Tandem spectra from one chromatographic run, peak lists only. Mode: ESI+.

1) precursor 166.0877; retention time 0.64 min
120.082 Th / 100
103.054 Th / 49
77.039 Th / 17
121.085 Th / 14
91.054 Th / 14
95.051 Th / 12
118.064 Th / 10
93.070 Th / 10
105.047 Th / 10
123.092 Th / 5
104.062 Th / 5
119.067 Th / 4

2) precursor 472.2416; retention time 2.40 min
229.154 Th / 100
171.077 Th / 26
159.061 Th / 14
197.126 Th / 12
219.085 Th / 11
126.059 Th / 9
230.154 Th / 9
239.176 Th / 9
171.142 Th / 8
153.068 Th / 7
211.176 Th / 6
241.142 Th / 6
86.096 Th / 6
215.077 Th / 6
294.060 Th / 6
72.081 Th / 5
215.159 Th / 5
217.149 Th / 5

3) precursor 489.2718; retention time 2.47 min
233.131 Th / 100
211.144 Th / 53
261.124 Th / 50
245.127 Th / 38
183.148 Th / 25
229.149 Th / 24
279.135 Th / 24
376.178 Th / 22
262.115 Th / 21
136.075 Th / 17
263.136 Th / 16
201.116 Th / 14
234.131 Th / 12
70.066 Th / 10
217.138 Th / 10
377.183 Th / 10
147.040 Th / 10
113.066 Th / 9

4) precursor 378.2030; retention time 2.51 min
229.152 Th / 100
120.080 Th / 20
184.105 Th / 18
167.083 Th / 17
271.123 Th / 16
110.023 Th / 15
175.070 Th / 13
185.103 Th / 12
246.089 Th / 12
70.066 Th / 12
212.102 Th / 11
102.056 Th / 10
282.101 Th / 10
205.069 Th / 10
326.174 Th / 10
209.134 Th / 10
200.081 Th / 10
240.140 Th / 10

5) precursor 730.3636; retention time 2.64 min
244.167 Th / 100
730.360 Th / 65
217.136 Th / 48
340.135 Th / 27
226.158 Th / 20
245.138 Th / 13
227.150 Th / 12
167.088 Th / 11
488.286 Th / 11
391.239 Th / 10
459.217 Th / 10
129.097 Th / 9
532.698 Th / 9
218.133 Th / 8
476.200 Th / 8
567.664 Th / 8
457.266 Th / 7
70.068 Th / 7

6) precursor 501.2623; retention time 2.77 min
230.114 Th / 100
183.152 Th / 50
261.126 Th / 36
337.220 Th / 33
408.200 Th / 33
233.129 Th / 31
399.207 Th / 24
217.129 Th / 22
70.066 Th / 20
290.156 Th / 18
301.186 Th / 18
211.139 Th / 17
384.171 Th / 16
245.132 Th / 15
213.094 Th / 14
136.076 Th / 14
224.142 Th / 13
329.183 Th / 13

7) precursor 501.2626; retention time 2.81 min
230.114 Th / 100
233.126 Th / 49
217.134 Th / 47
229.099 Th / 46
155.081 Th / 43
183.151 Th / 39
136.079 Th / 34
337.224 Th / 34
127.087 Th / 26
211.148 Th / 23
261.126 Th / 22
213.091 Th / 22
133.059 Th / 21
240.173 Th / 19
204.142 Th / 16
245.136 Th / 15
184.074 Th / 14
70.069 Th / 14

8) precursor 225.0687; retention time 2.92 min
179.061 Th / 100
207.058 Th / 24
180.062 Th / 23
197.075 Th / 9
225.066 Th / 9
208.057 Th / 8
181.073 Th / 7
198.070 Th / 5
178.038 Th / 4
196.098 Th / 4
152.052 Th / 4
169.080 Th / 4
153.060 Th / 3
171.050 Th / 3
185.967 Th / 3

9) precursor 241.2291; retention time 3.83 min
159.069 Th / 100
184.076 Th / 88
185.083 Th / 76
172.077 Th / 42
186.087 Th / 17
168.077 Th / 14
160.070 Th / 13
130.062 Th / 11
168.864 Th / 9
200.108 Th / 8
120.049 Th / 7
208.103 Th / 7
173.085 Th / 7
182.093 Th / 7
187.093 Th / 6
195.090 Th / 5
198.090 Th / 4

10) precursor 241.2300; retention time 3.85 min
159.067 Th / 100
172.079 Th / 46
184.078 Th / 30
185.083 Th / 15
173.084 Th / 11
120.042 Th / 10
198.093 Th / 8
186.093 Th / 8
160.070 Th / 8
156.079 Th / 5
130.067 Th / 4
169.072 Th / 4
188.077 Th / 4
182.093 Th / 4
154.071 Th / 4
127.048 Th / 3
116.054 Th / 3
146.060 Th / 3

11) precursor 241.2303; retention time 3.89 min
159.070 Th / 100
172.079 Th / 29
184.074 Th / 15
236.142 Th / 10
146.060 Th / 9
162.060 Th / 8
168.079 Th / 8
198.093 Th / 8
96.964 Th / 7
237.093 Th / 7
185.078 Th / 7
199.099 Th / 7
235.027 Th / 7
120.042 Th / 6

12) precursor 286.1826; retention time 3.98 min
286.179 Th / 100
184.076 Th / 54
198.096 Th / 30
186.056 Th / 28
185.080 Th / 23
159.068 Th / 22
183.070 Th / 19
160.074 Th / 19
202.085 Th / 17
158.059 Th / 15
175.064 Th / 15
167.072 Th / 14
162.052 Th / 13
226.125 Th / 13
200.075 Th / 13
146.060 Th / 11
225.108 Th / 10
163.067 Th / 9

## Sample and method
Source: Pseudomonas aeruginosa
MS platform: microTOF LC
Study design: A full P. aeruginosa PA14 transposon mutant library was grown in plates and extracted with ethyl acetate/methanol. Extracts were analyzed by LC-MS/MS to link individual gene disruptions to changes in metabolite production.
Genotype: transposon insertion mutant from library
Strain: PA14
Extract: ethyl acetate/methanol
Project: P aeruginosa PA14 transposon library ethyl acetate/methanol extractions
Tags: proteomics
